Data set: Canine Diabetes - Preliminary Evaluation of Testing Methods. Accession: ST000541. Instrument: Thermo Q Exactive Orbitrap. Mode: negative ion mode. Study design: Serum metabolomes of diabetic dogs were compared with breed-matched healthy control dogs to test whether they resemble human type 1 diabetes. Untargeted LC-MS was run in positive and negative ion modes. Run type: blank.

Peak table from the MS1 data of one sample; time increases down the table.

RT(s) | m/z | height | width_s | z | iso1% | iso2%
3 | 118.9925 | 1.4e5 | 1 | - | - | -
3 | 94.0043 | 1.2e5 | 2 | - | - | -
3 | 177.0780 | 7.8e4 | 1 | - | - | -
3 | 198.0781 | 4.4e4 | 1 | - | - | -
3 | 91.0297 | 3.8e4 | 2 | - | - | -
3 | 104.0252 | 3.7e4 | 1 | - | - | -
4 | 828.5735 | 1.3e5 | 1 | - | - | -
4 | 129.9363 | 1.1e5 | 2 | - | - | -
4 | 221.9029 | 1.1e5 | 2 | - | - | -
4 | 308.7697 | 1.4e5 | 1 | - | - | -
4 | 220.8535 | 1.2e5 | 1 | - | - | -
4 | 104.9536 | 1.2e5 | 10 | - | - | -
4 | 138.8907 | 1.1e5 | 1 | - | - | -
4 | 125.8998 | 9.7e4 | 1 | - | - | -
4 | 184.8960 | 9.6e4 | 1 | - | - | -
4 | 82.0406 | 8.2e4 | 1 | - | - | -
4 | 123.0564 | 7.7e4 | 1 | - | - | -
4 | 95.0247 | 7.3e4 | 2 | - | - | -
4 | 150.0670 | 6.1e4 | 1 | - | - | -
4 | 194.9243 | 1.4e5 | 1 | - | - | -
4 | 186.9320 | 1.3e5 | 1 | - | - | -
4 | 145.9419 | 1.3e5 | 1 | - | - | -
4 | 148.9188 | 1.3e5 | 1 | - | - | -
4 | 203.9367 | 1.3e5 | 1 | - | - | -
4 | 196.8944 | 1.2e5 | 1 | - | - | -
4 | 141.9437 | 1.0e5 | 1 | - | - | -
4 | 237.9112 | 1.0e5 | 1 | - | - | -
4 | 140.9862 | 1.0e5 | 2 | - | - | -
4 | 179.9363 | 8.8e4 | 1 | - | - | -
4 | 376.8509 | 8.4e4 | 1 | - | - | -
4 | 255.9163 | 8.3e4 | 1 | - | - | -
4 | 312.8572 | 7.7e4 | 1 | - | - | -
4 | 186.8656 | 7.3e4 | 1 | - | - | -
4 | 334.8631 | 7.3e4 | 1 | - | - | -
4 | 145.9191 | 6.4e4 | 1 | - | - | -
4 | 377.0048 | 6.4e4 | 2 | - | - | -
4 | 150.9829 | 6.3e4 | 2 | - | - | -
4 | 206.9725 | 6.1e4 | 1 | - | - | -
4 | 230.9559 | 6.0e4 | 1 | - | - | -
4 | 326.9035 | 5.7e4 | 1 | - | - | -
4 | 376.8132 | 4.2e4 | 1 | - | - | -
4 | 378.8464 | 3.3e4 | 1 | - | - | -
4 | 199.8989 | 3.1e4 | 1 | - | - | -
4 | 223.9000 | 2.8e4 | 1 | - | - | -
4 | 82.0294 | 2.7e4 | 1 | - | - | -
4 | 198.9362 | 1.4e5 | 35 | - | - | -
4 | 125.0358 | 1.2e5 | 2 | - | - | -
4 | 152.0465 | 8.2e4 | 1 | - | - | -
4 | 111.0199 | 7.3e4 | 3 | - | - | -
4 | 174.9003 | 6.4e4 | 1 | - | - | -
4 | 155.0463 | 4.2e4 | 1 | - | - | -
4 | 194.9055 | 4.1e4 | 1 | - | - | -
4 | 182.9335 | 2.4e4 | 1 | - | - | -
5 | 112.0039 | 1.2e5 | 10 | - | - | -
5 | 157.0255 | 8.4e4 | 2 | - | - | -
5 | 231.9186 | 8.4e4 | 1 | - | - | -
5 | 123.0200 | 7.7e4 | 9 | - | - | -
5 | 86.0243 | 5.1e4 | 6 | - | - | -
5 | 334.8430 | 4.3e4 | 1 | - | - | -
5 | 155.9915 | 4.2e4 | 3 | - | - | -
5 | 318.8708 | 3.8e4 | 5 | - | - | -
5 | 145.9309 | 3.6e4 | 2 | - | - | -
5 | 132.9463 | 3.0e4 | 5 | - | - | -
5 | 96.0325 | 2.7e4 | 1 | - | - | -
5 | 148.0251 | 7.7e4 | 13 | - | - | -
5 | 229.9156 | 7.5e4 | 2 | - | - | -
5 | 344.8797 | 7.3e4 | 19 | - | - | -
5 | 227.9005 | 7.2e4 | 2 | 1 | 18 | -
5 | 231.8947 | 6.0e4 | 3 | - | - | -
5 | 176.9360 | 4.5e4 | 34 | - | - | -
5 | 91.9985 | 3.9e4 | 3 | - | - | -
5 | 214.8607 | 3.0e4 | 2 | - | - | -
5 | 87.0196 | 2.8e4 | 8 | - | - | -
5 | 103.9200 | 2.8e4 | 3 | - | - | -
5 | 324.8994 | 2.5e4 | 5 | - | - | -
5 | 290.8612 | 5.0e4 | 4 | - | - | -
5 | 72.0085 | 4.0e4 | 3 | - | - | -
5 | 234.9022 | 2.6e4 | 1 | - | - | -
5 | 305.9416 | 2.4e4 | 2 | - | - | -
5 | 450.8405 | 2.4e4 | 4 | - | - | -
6 | 199.9813 | 2.9e4 | 4 | - | - | -
6 | 113.9807 | 2.6e4 | 3 | - | - | -
6 | 208.9169 | 6.0e4 | 28 | - | - | -
6 | 217.9618 | 2.1e4 | 2 | - | - | -
6 | 74.9613 | 2.2e4 | 9 | - | - | -
6 | 148.9438 | 5.1e4 | 28 | - | - | -
6 | 124.0040 | 4.4e4 | 11 | - | - | -
6 | 248.9602 | 4.3e4 | 18 | - | - | -
6 | 252.9065 | 3.0e4 | 10 | - | - | -
6 | 126.9048 | 2.9e4 | 7 | - | - | -
6 | 105.0190 | 2.7e4 | 7 | - | - | -
6 | 136.9323 | 4.8e4 | 28 | - | - | -
6 | 162.9116 | 2.2e4 | 3 | - | - | -
7 | 99.0197 | 8.9e4 | 8 | - | - | -
7 | 98.9753 | 2.2e4 | 5 | - | - | -
7 | 114.0196 | 1.0e5 | 27 | - | - | -
7 | 128.0354 | 4.4e4 | 25 | - | - | -
7 | 211.9811 | 3.1e4 | 15 | - | - | -
7 | 96.0199 | 2.7e4 | 8 | - | - | -
8 | 132.9698 | 2.6e4 | 10 | - | - | -
8 | 316.9475 | 2.5e4 | 4 | - | - | -
8 | 210.9140 | 2.1e4 | 6 | - | - | -
8 | 138.0309 | 7.8e4 | 12 | - | - | -
9 | 89.0095 | 1.4e5 | 8 | - | - | -
9 | 115.9908 | 4.8e4 | 8 | - | - | -
9 | 182.9876 | 3.5e4 | 5 | - | - | -
9 | 118.0298 | 2.2e4 | 6 | - | - | -
9 | 101.0071 | 4.1e4 | 29 | - | - | -
9 | 235.9260 | 2.5e4 | 3 | - | - | -
9 | 231.9552 | 3.7e4 | 13 | - | - | -
9 | 88.0400 | 2.1e4 | 6 | - | - | -
9 | 100.9879 | 6.2e4 | 5 | - | - | -
9 | 102.0195 | 6.0e4 | 25 | - | - | -
9 | 97.0038 | 5.4e4 | 24 | - | - | -
10 | 189.9992 | 3.9e4 | 27 | - | - | -
10 | 123.0087 | 2.5e4 | 3 | - | - | -
10 | 86.0072 | 3.1e4 | 33 | - | - | -
10 | 186.0020 | 2.6e4 | 11 | - | - | -
11 | 88.8990 | 2.6e4 | 3 | - | - | -
11 | 89.0754 | 3.2e4 | 2 | - | - | -
11 | 101.9750 | 3.0e4 | 17 | - | - | -
11 | 137.9808 | 2.4e4 | 3 | - | - | -
11 | 155.9438 | 2.8e4 | 11 | - | - | -
11 | 88.9006 | 2.4e4 | 2 | - | - | -
11 | 71.0131 | 2.0e4 | 5 | - | - | -
11 | 96.0087 | 4.9e4 | 23 | - | - | -
11 | 153.9468 | 4.5e4 | 15 | - | - | -
12 | 74.0241 | 3.3e4 | 11 | - | - | -
12 | 328.9078 | 2.4e4 | 2 | - | - | -
13 | 75.0082 | 1.2e5 | 21 | - | - | -
13 | 100.9879 | 7.0e4 | 2 | - | - | -
13 | 114.9896 | 2.1e4 | 3 | - | - | -
13 | 235.9258 | 2.1e4 | 2 | - | - | -
13 | 113.0242 | 2.5e4 | 13 | - | - | -
14 | 115.0400 | 3.1e4 | 15 | - | - | -
17 | 92.9743 | 6.9e4 | 10 | - | - | -
17 | 238.8916 | 2.9e4 | 6 | - | - | -
17 | 89.0237 | 1.1e5 | 33 | - | - | -
19 | 123.0087 | 2.1e4 | 2 | - | - | -
19 | 196.9204 | 6.2e4 | 33 | - | - | -
19 | 202.9692 | 3.4e4 | 25 | - | - | -
19 | 92.9743 | 6.7e4 | 22 | - | - | -
19 | 87.9252 | 2.1e4 | 1 | - | - | -
21 | 111.9732 | 2.6e4 | 2 | - | - | -
21 | 246.9704 | 2.6e4 | 10 | - | - | -
21 | 133.0142 | 1.1e5 | 30 | - | - | -
21 | 115.0148 | 4.8e4 | 36 | - | - | -
21 | 302.8981 | 2.1e4 | 20 | - | - | -
21 | 134.9939 | 1.1e5 | 31 | - | - | -
22 | 99.0084 | 4.2e4 | 42 | - | - | -
22 | 94.9715 | 3.1e4 | 18 | - | - | -
22 | 90.9800 | 3.0e4 | 18 | - | - | -
22 | 100.9879 | 7.7e4 | 10 | - | - | -
22 | 191.9310 | 2.1e4 | 2 | - | - | -
23 | 290.9480 | 2.7e4 | 15 | - | - | -
23 | 207.8366 | 2.7e4 | 3 | - | - | -
25 | 208.9467 | 3.7e4 | 27 | - | - | -
26 | 310.9313 | 2.4e4 | 5 | - | - | -
27 | 88.8994 | 2.3e4 | 3 | - | - | -
27 | 530.8797 | 2.2e4 | 2 | - | - | -
27 | 138.9648 | 2.1e4 | 2 | - | - | -
28 | 118.9872 | 4.2e4 | 30 | - | - | -
28 | 424.9198 | 3.2e4 | 12 | - | - | -
28 | 318.8702 | 2.1e4 | 2 | - | - | -
29 | 226.9275 | 2.1e4 | 5 | - | - | -
29 | 330.9230 | 2.8e4 | 10 | - | - | -
30 | 144.9916 | 2.8e4 | 3 | - | - | -
30 | 89.0753 | 2.7e4 | 2 | - | - | -
31 | 186.9648 | 1.2e5 | 33 | - | - | -
31 | 100.9879 | 6.9e4 | 2 | - | - | -
31 | 144.9438 | 2.5e4 | 6 | - | - | -
32 | 204.9794 | 8.6e4 | 27 | - | - | -
32 | 100.9879 | 7.9e4 | 2 | - | - | -
32 | 278.9799 | 3.0e4 | 4 | - | - | -
32 | 118.9656 | 3.0e4 | 13 | - | - | -
32 | 117.0194 | 2.9e4 | 4 | - | - | -
32 | 180.9989 | 2.1e4 | 2 | - | - | -
32 | 127.8702 | 7.0e4 | 3 | - | - | -
32 | 213.8529 | 3.4e4 | 1 | - | - | -
33 | 193.8155 | 5.8e4 | 2 | - | - | -
33 | 177.8448 | 3.9e4 | 3 | - | - | -
33 | 190.9755 | 2.5e4 | 2 | - | - | -
33 | 161.8426 | 2.5e4 | 2 | - | - | -
33 | 144.9773 | 2.1e4 | 2 | - | - | -
33 | 132.9950 | 8.2e4 | 8 | - | - | -
33 | 184.9436 | 4.5e4 | 2 | - | - | -
33 | 196.9854 | 4.2e4 | 3 | - | - | -
33 | 179.8418 | 4.2e4 | 3 | - | - | -
33 | 142.9509 | 3.8e4 | 2 | - | - | -
33 | 232.9519 | 3.3e4 | 2 | - | - | -
33 | 315.9061 | 3.1e4 | 1 | - | - | -
33 | 244.9493 | 2.7e4 | 2 | - | - | -
33 | 214.9395 | 2.4e4 | 1 | - | - | -
33 | 190.9413 | 1.4e5 | 2 | - | - | -
33 | 294.9467 | 1.2e5 | 2 | - | - | -
33 | 232.9743 | 1.0e5 | 8 | - | - | -
33 | 140.9541 | 9.1e4 | 2 | - | - | -
33 | 194.9281 | 7.9e4 | 2 | - | - | -
33 | 192.9569 | 6.6e4 | 2 | - | - | -
33 | 292.9311 | 6.5e4 | 2 | - | - | -
33 | 161.8498 | 5.6e4 | 3 | - | - | -
33 | 163.8469 | 5.4e4 | 2 | - | - | -
33 | 215.8682 | 5.0e4 | 3 | - | - | -
33 | 252.9464 | 4.7e4 | 3 | - | - | -
33 | 332.9232 | 4.3e4 | 2 | - | - | -
33 | 210.9229 | 3.3e4 | 3 | - | - | -
33 | 94.9925 | 3.0e4 | 1 | - | - | -
33 | 217.8654 | 2.8e4 | 2 | - | - | -
33 | 187.9780 | 2.7e4 | 2 | - | - | -
33 | 203.8442 | 2.7e4 | 2 | - | - | -
33 | 114.9843 | 2.5e4 | 3 | - | - | -
33 | 296.9476 | 2.5e4 | 2 | - | - | -
33 | 208.9408 | 2.5e4 | 2 | - | - | -
33 | 258.9303 | 2.2e4 | 2 | - | - | -
33 | 132.9723 | 2.2e4 | 2 | - | - | -
33 | 170.9463 | 1.4e5 | 2 | - | - | -
33 | 134.9879 | 1.3e5 | 2 | - | - | -
33 | 209.8336 | 1.2e5 | 2 | - | - | -
33 | 280.9408 | 1.1e5 | 3 | - | - | -
33 | 226.9445 | 1.0e5 | 3 | - | - | -
33 | 252.9963 | 9.9e4 | 2 | - | - | -
33 | 496.8855 | 9.3e4 | 2 | - | - | -
33 | 222.9846 | 9.1e4 | 2 | - | - | -
33 | 194.9896 | 8.5e4 | 3 | - | - | -
33 | 158.8467 | 7.5e4 | 2 | - | - | -
33 | 334.9395 | 7.1e4 | 2 | - | - | -
33 | 130.9558 | 6.3e4 | 3 | - | - | -
33 | 290.9153 | 5.5e4 | 2 | - | - | -
33 | 170.8708 | 4.6e4 | 5 | - | - | -
33 | 338.9161 | 4.0e4 | 2 | - | - | -
33 | 212.9384 | 4.0e4 | 3 | - | - | -
33 | 306.9431 | 3.9e4 | 2 | - | - | -
33 | 106.9928 | 3.8e4 | 2 | - | - | -
33 | 518.8664 | 3.8e4 | 2 | - | - | -
33 | 76.9815 | 3.8e4 | 1 | - | - | -
33 | 406.8897 | 3.8e4 | 1 | - | - | -
33 | 272.9445 | 3.5e4 | 3 | - | - | -
33 | 166.8330 | 3.3e4 | 3 | - | - | -
33 | 210.9496 | 3.2e4 | 3 | - | - | -
33 | 342.9135 | 3.2e4 | 2 | - | - | -
33 | 362.9343 | 3.2e4 | 2 | - | - | -
33 | 452.8954 | 3.0e4 | 2 | - | - | -
33 | 221.9882 | 2.9e4 | 1 | - | - | -
33 | 392.8617 | 2.6e4 | 3 | - | - | -
33 | 182.9670 | 2.6e4 | 1 | - | - | -
33 | 246.9260 | 2.4e4 | 2 | - | - | -
33 | 428.8718 | 2.3e4 | 1 | - | - | -
33 | 193.9933 | 2.1e4 | 2 | - | - | -
33 | 254.9395 | 1.4e5 | 3 | - | - | -
33 | 264.9358 | 1.4e5 | 2 | - | - | -
33 | 218.9697 | 1.0e5 | 3 | - | - | -
33 | 236.9414 | 9.4e4 | 2 | - | - | -
33 | 246.9650 | 8.4e4 | 2 | - | - | -
33 | 332.8997 | 7.6e4 | 3 | - | - | -
33 | 213.9572 | 6.4e4 | 2 | - | - | -
33 | 420.8790 | 6.3e4 | 3 | - | - | -
33 | 122.9880 | 6.2e4 | 2 | - | - | -
33 | 225.0014 | 6.2e4 | 2 | - | - | -
33 | 216.9544 | 5.9e4 | 2 | - | - | -
33 | 426.8956 | 5.2e4 | 3 | - | - | -
33 | 248.9468 | 4.6e4 | 2 | - | - | -
33 | 88.8992 | 3.7e4 | 4 | - | - | -
33 | 312.8954 | 3.6e4 | 3 | - | - | -
33 | 182.9544 | 3.3e4 | 2 | - | - | -
33 | 172.8678 | 2.8e4 | 5 | - | - | -
33 | 348.8714 | 2.4e4 | 3 | - | - | -
33 | 187.8610 | 2.4e4 | 2 | - | - | -
33 | 362.9000 | 2.3e4 | 2 | - | - | -
33 | 278.9251 | 2.2e4 | 3 | - | - | -
33 | 400.8866 | 2.2e4 | 2 | - | - | -
33 | 336.9001 | 2.2e4 | 2 | - | - | -
33 | 187.8735 | 2.1e4 | 2 | - | - | -
34 | 125.8732 | 1.1e5 | 3 | - | - | -
34 | 201.8019 | 1.1e5 | 2 | - | - | -
34 | 89.0749 | 4.7e4 | 2 | - | - | -
34 | 278.9018 | 3.9e4 | 2 | - | - | -
34 | 229.9615 | 3.0e4 | 3 | - | - | -
34 | 436.8510 | 2.9e4 | 1 | - | - | -
34 | 157.8628 | 2.8e4 | 2 | - | - | -
34 | 126.8810 | 2.5e4 | 3 | - | - | -
34 | 231.9781 | 2.7e4 | 4 | - | - | -
34 | 224.9804 | 2.3e4 | 2 | - | - | -
34 | 376.8884 | 8.4e4 | 3 | - | - | -
34 | 100.9879 | 7.5e4 | 5 | - | - | -
34 | 234.8780 | 2.0e4 | 2 | - | - | -
35 | 186.9172 | 3.1e4 | 3 | - | - | -
35 | 240.9526 | 2.6e4 | 3 | - | - | -
35 | 171.9104 | 2.3e4 | 3 | - | - | -
35 | 212.9573 | 3.4e4 | 3 | - | - | -
35 | 203.9829 | 3.2e4 | 7 | - | - | -
35 | 434.8688 | 3.0e4 | 3 | - | - | -
35 | 234.9030 | 2.7e4 | 3 | - | - | -
35 | 310.9187 | 2.1e4 | 1 | - | - | -
35 | 290.9479 | 1.3e5 | 3 | - | - | -
35 | 216.9298 | 1.2e5 | 4 | - | - | -
35 | 228.9411 | 5.8e4 | 3 | - | - | -
35 | 450.8409 | 3.5e4 | 2 | - | - | -
35 | 144.9436 | 3.4e4 | 3 | - | - | -
35 | 346.8879 | 3.4e4 | 3 | - | - | -
35 | 350.8903 | 3.3e4 | 3 | - | - | -
35 | 231.8945 | 3.2e4 | 4 | - | - | -
35 | 180.8620 | 2.7e4 | 2 | - | - | -
35 | 200.9197 | 2.7e4 | 2 | - | - | -
35 | 226.9276 | 2.6e4 | 3 | - | - | -
35 | 524.8634 | 2.5e4 | 3 | - | - | -
35 | 200.9025 | 2.4e4 | 2 | - | - | -
35 | 308.9313 | 2.4e4 | 2 | - | - | -
35 | 230.9554 | 1.1e5 | 3 | - | - | -
35 | 304.9140 | 1.1e5 | 3 | - | - | -
35 | 176.8256 | 8.1e4 | 2 | - | - | -
35 | 240.8967 | 7.8e4 | 3 | - | - | -
35 | 154.9330 | 7.0e4 | 2 | - | - | -
35 | 178.9491 | 6.1e4 | 3 | - | - | -
35 | 320.8858 | 5.8e4 | 3 | - | - | -
35 | 200.9534 | 5.7e4 | 1 | - | - | -
35 | 156.9297 | 5.4e4 | 2 | - | - | -
35 | 130.9836 | 5.0e4 | 3 | - | - | -
35 | 124.9837 | 4.7e4 | 3 | - | - | -
35 | 302.8984 | 4.6e4 | 3 | - | - | -
35 | 272.8984 | 4.2e4 | 2 | - | - | -
35 | 288.9365 | 3.9e4 | 2 | - | - | -
35 | 186.8782 | 3.8e4 | 2 | - | - | -
35 | 318.8706 | 3.6e4 | 3 | - | - | -
35 | 148.9494 | 3.6e4 | 2 | - | - | -
35 | 181.9767 | 3.1e4 | 3 | - | - | -
35 | 252.9060 | 3.0e4 | 3 | - | - | -
35 | 148.9187 | 2.9e4 | 2 | - | - | -
35 | 190.9138 | 2.6e4 | 2 | - | - | -
35 | 280.9213 | 2.3e4 | 2 | - | - | -
35 | 154.8984 | 2.2e4 | 2 | - | - | -
35 | 154.9140 | 2.1e4 | 2 | - | - | -
36 | 146.9234 | 5.7e4 | 3 | - | - | -
36 | 196.9069 | 5.5e4 | 3 | - | - | -
36 | 198.9228 | 4.6e4 | 2 | - | - | -
36 | 242.8936 | 4.3e4 | 3 | - | - | -
36 | 226.9657 | 4.0e4 | 2 | - | - | -
36 | 192.9286 | 3.9e4 | 3 | - | - | -
36 | 182.8965 | 3.2e4 | 3 | - | - | -
36 | 188.8750 | 3.1e4 | 2 | - | - | -
36 | 282.9365 | 3.0e4 | 2 | - | - | -
36 | 266.9447 | 2.9e4 | 3 | - | - | -
36 | 330.8922 | 2.9e4 | 2 | - | - | -
36 | 166.9578 | 2.3e4 | 2 | - | - | -
36 | 191.9309 | 2.1e4 | 4 | - | - | -
36 | 232.7635 | 3.7e4 | 2 | - | - | -
36 | 198.9039 | 3.4e4 | 2 | - | - | -
36 | 225.7957 | 3.3e4 | 2 | - | - | -
36 | 244.8922 | 3.3e4 | 2 | - | - | -
36 | 291.9494 | 3.2e4 | 2 | - | - | -
36 | 212.9676 | 2.7e4 | 3 | - | - | -
36 | 207.9310 | 2.6e4 | 3 | - | - | -
36 | 246.9579 | 2.4e4 | 2 | - | - | -
36 | 372.9011 | 2.0e4 | 2 | - | - | -
36 | 223.7980 | 5.6e4 | 2 | - | - | -
36 | 117.0193 | 2.8e4 | 3 | - | - | -
36 | 324.8989 | 2.0e4 | 2 | - | - | -
36 | 138.8601 | 3.8e4 | 3 | - | - | -
36 | 180.8809 | 3.5e4 | 4 | - | - | -
36 | 221.8004 | 3.4e4 | 2 | - | - | -
36 | 263.9390 | 2.7e4 | 3 | 1 | 28 | -
36 | 260.8975 | 2.4e4 | 3 | - | - | -
36 | 186.8864 | 2.3e4 | 2 | - | - | -
37 | 257.8190 | 3.8e4 | 1 | - | - | -
37 | 255.8218 | 3.5e4 | 1 | - | - | -
37 | 108.9354 | 2.1e4 | 2 | - | - | -
37 | 418.9030 | 1.3e5 | 4 | 1 | 11 | -
37 | 328.9073 | 3.3e4 | 4 | - | - | -
37 | 330.9233 | 3.3e4 | 2 | - | - | -
38 | 284.9173 | 6.2e4 | 5 | - | - | -
38 | 208.9466 | 5.2e4 | 5 | - | - | -
38 | 530.8802 | 4.8e4 | 1 | - | - | -
38 | 286.9336 | 4.3e4 | 8 | - | - | -
38 | 366.8609 | 2.9e4 | 2 | - | - | -
38 | 320.9238 | 2.4e4 | 2 | - | - | -
38 | 230.8990 | 2.2e4 | 2 | - | - | -
38 | 182.9211 | 7.5e4 | 1 | - | - | -
38 | 352.9050 | 3.6e4 | 3 | - | - | -
38 | 92.9277 | 3.1e4 | 2 | - | - | -
38 | 396.8953 | 2.7e4 | 1 | - | - | -
38 | 166.9078 | 2.7e4 | 1 | - | - | -
38 | 144.9756 | 2.6e4 | 4 | - | - | -
38 | 456.8577 | 2.4e4 | 4 | - | - | -
38 | 127.8973 | 2.3e4 | 2 | - | - | -
38 | 300.9022 | 2.3e4 | 2 | - | - | -
38 | 164.9473 | 2.0e4 | 2 | - | - | -
38 | 125.8998 | 9.5e4 | 4 | - | - | -
38 | 138.9648 | 4.9e4 | 4 | - | - | -
38 | 440.8853 | 3.9e4 | 1 | - | - | -
38 | 90.9801 | 2.8e4 | 8 | - | - | -
38 | 374.8867 | 2.8e4 | 1 | - | - | -
38 | 276.9340 | 2.3e4 | 1 | - | - | -
38 | 368.8895 | 2.2e4 | 1 | - | - | -
38 | 212.8347 | 2.2e4 | 1 | - | - | -
38 | 298.8868 | 2.1e4 | 4 | - | - | -
38 | 236.9159 | 1.4e5 | 3 | - | - | -
38 | 116.9344 | 1.2e5 | 2 | - | - | -
38 | 313.9460 | 1.2e5 | 3 | - | - | -
38 | 326.9028 | 8.3e4 | 3 | - | - | -
38 | 514.8962 | 7.9e4 | 3 | - | - | -
38 | 358.9475 | 6.6e4 | 3 | 1 | 16 | -
